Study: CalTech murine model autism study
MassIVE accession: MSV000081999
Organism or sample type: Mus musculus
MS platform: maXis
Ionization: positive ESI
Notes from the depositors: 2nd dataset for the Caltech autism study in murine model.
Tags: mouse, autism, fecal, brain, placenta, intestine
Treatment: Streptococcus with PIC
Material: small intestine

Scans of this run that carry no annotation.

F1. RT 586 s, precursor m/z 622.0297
622.0298   1000
620.3837   65
619.3658   132
618.3686   31
558.0201   73
540.0049   97
531.4206   39
476.9845   43
457.9884   34
455.9831   37
450.9341   40
413.9871   42
372.9556   34
371.9628   31
334.9417   35
331.9588   59
289.9517   34
288.9313   43
274.9262   38
267.9417   35
247.2433   35
246.9205   89
245.2139   38
242.9248   56
232.9255   35
210.9232   35
184.0600   61
119.0753   31

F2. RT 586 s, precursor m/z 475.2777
475.2840   1000
473.3012   51
472.2704   66
469.2479   51
457.3623   68
454.7089   66
435.2947   53
431.7398   46
409.7484   44
408.2364   56
381.3013   44
369.9559   73
363.1702   41
342.3077   58
341.3105   85
339.1641   41
308.9171   61
308.0013   51
299.0050   63
254.2541   70
251.0343   53
204.0666   61
203.9930   44
170.9840   46
159.9911   53
117.0903   68
95.0870   56
87.0437   126

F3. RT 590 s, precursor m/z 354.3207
352.2331   93
349.6766   61
349.3129   51
345.2091   42
343.7893   100
343.2782   340
336.3033   72
331.3008   112
315.7638   47
315.2616   47
314.2560   58
311.1607   44
310.3079   51
306.8503   44
287.0031   110
283.9598   63
265.2738   77
264.2683   531
262.2462   75
241.2094   79
225.1001   58
184.0740   1000
143.0914   82
130.0436   79
127.1012   100
125.0004   51
113.1305   61
87.0445   63

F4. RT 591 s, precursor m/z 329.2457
329.2437   1000
327.2703   61
327.2040   65
320.0418   146
299.2531   68
290.2629   54
285.1899   71
282.8933   78
281.9074   99
269.1590   85
265.8997   78
264.8917   41
261.1910   68
243.0399   116
240.8915   82
231.2192   68
211.1396   75
202.1673   61
173.1346   88
169.1048   61
135.1218   95
135.0824   85
131.0846   48
109.0648   78
83.0843   54

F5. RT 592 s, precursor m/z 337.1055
337.1057   1000
335.2587   1000
335.1232   96
331.2093   114
309.6910   96
308.8475   82
296.8990   128
296.3345   151
295.1995   91
294.9062   105
247.2299   119
227.1020   114
218.9238   100
209.0807   78
207.9707   91
203.1803   183
202.8689   78
194.1394   128
173.0642   91
168.0875   151
161.0067   119
143.0006   100
142.9691   100
138.1385   128
130.0632   110

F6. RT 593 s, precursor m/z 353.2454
353.2446   435
351.1836   86
349.8446   65
349.3296   100
345.2101   65
343.7813   143
343.2871   311
343.2054   81
335.2862   70
333.3181   70
332.3054   73
332.2722   78
331.2948   92
323.2312   86
315.2602   70
310.1183   100
265.2750   146
264.2694   616
239.2404   65
208.2059   76
191.1171   95
185.0641   108
184.0748   1000
179.0448   86
124.9988   241
115.9653   65
95.0843   65
82.0665   59

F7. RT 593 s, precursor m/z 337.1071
337.1089   1000
335.2622   723
331.2169   149
321.3474   137
305.2486   76
285.1207   120
271.0463   72
257.8484   116
237.0821   84
172.9892   76
161.1291   80
151.1511   96

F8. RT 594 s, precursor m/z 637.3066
637.3084   1000
635.3694   75
635.0260   58
633.9180   47
582.2442   141
581.2479   670
551.5466   56
547.6312   56
547.1234   45
525.1819   191
471.7074   53
427.4366   79
413.2751   64
411.1046   71
394.0931   105
393.0834   210
353.2519   54
337.0286   433
324.2373   45
295.1078   49
260.9915   43
203.0456   54
193.1979   60
187.0239   64
180.1048   49
175.0182   60
172.9472   45
119.0841   79

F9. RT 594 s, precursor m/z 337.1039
337.1080   1000
335.2564   427
335.2185   92
334.0603   74
331.2675   44
331.2206   121
314.2154   81
309.8669   62
278.1399   48
276.9298   99
218.8606   74
181.0552   110
176.9970   62
172.9718   85

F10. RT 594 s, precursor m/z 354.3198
354.3235   136
352.2005   79
344.2865   69
343.7917   156
343.2863   215
332.8306   64
331.2962   260
331.1936   77
331.1699   57
313.1998   94
285.9756   79
266.2775   87
265.2767   146
264.2693   728
263.8805   59
261.0505   62
257.0753   54
256.2845   89
246.0707   54
239.2410   124
184.0732   1000
158.0264   84
111.0651   69
104.1104   77
93.0712   64
93.0344   62
89.0430   67
75.0278   57

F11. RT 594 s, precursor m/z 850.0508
850.0463   529
848.0345   99
847.5659   87
847.0279   99
828.5789   111
809.0151   257
808.0068   1000
723.0452   90
692.3677   87
687.1544   84
570.1080   102
566.1361   90
563.9751   84
534.2422   127
444.4684   84
432.9365   105
427.0631   90
426.2967   105
389.9912   87
385.2791   127
370.9842   96
343.8152   90
340.9472   90
302.9936   108
256.1320   105
189.1618   81
167.9588   87
135.0817   93

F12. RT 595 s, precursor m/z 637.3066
637.3040   1000
620.3566   32
605.1091   34
582.2409   79
581.2408   525
581.1874   46
527.1803   38
526.1788   62
525.1733   86
485.9672   31
465.2359   31
448.5033   40
410.1783   32
393.0818   44
392.2283   43
382.8653   33
366.6575   34
351.7954   34
338.0341   45
337.2700   38
337.0232   258
331.2190   49
321.2236   30
313.2115   31
295.1086   39
264.0916   34
167.9225   30
147.1139   76
